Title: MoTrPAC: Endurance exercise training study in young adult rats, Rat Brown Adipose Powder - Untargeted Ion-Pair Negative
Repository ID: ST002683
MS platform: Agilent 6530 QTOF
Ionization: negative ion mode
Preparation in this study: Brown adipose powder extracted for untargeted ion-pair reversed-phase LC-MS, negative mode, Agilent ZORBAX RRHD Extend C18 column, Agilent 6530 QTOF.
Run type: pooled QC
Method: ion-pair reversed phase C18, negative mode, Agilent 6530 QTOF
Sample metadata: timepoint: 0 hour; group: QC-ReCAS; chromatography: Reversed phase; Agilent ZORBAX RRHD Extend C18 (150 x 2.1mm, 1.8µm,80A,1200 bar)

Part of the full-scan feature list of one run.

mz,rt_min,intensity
416.977,2.00,5.2e3
627.018,2.00,4.4e3
378.904,2.00,3.5e3
318.976,2.00,3.2e3
616.925,2.00,3.0e3
481.987,2.00,2.9e3
374.927,2.00,2.9e3
732.934,2.00,2.8e3
315.002,2.00,2.6e3
410.946,2.00,2.4e3
610.906,2.00,2.4e3
696.928,2.00,2.3e3
436.947,2.00,2.1e3
641.971,2.00,2.1e3
352.947,2.00,2.0e3
676.937,2.00,1.8e3
626.881,2.00,1.8e3
712.894,2.00,1.7e3
316.979,2.01,7.4e3
135.031,2.01,5.1e3
305.023,2.01,4.4e3
580.984,2.01,4.3e3
592.938,2.01,3.5e3
614.924,2.01,3.2e3
587.000,2.01,2.6e3
375.996,2.01,2.2e3
618.908,2.01,2.1e3
590.937,2.01,2.0e3
436.074,2.01,1.9e3
550.952,2.01,1.9e3
816.928,2.01,1.8e3
210.922,2.01,1.8e3
600.956,2.01,1.8e3
608.917,2.01,1.8e3
634.953,2.01,1.7e3
545.015,2.03,7.0e3
397.004,2.03,5.7e3
498.982,2.03,5.7e3
321.019,2.03,3.1e3
479.000,2.03,2.9e3
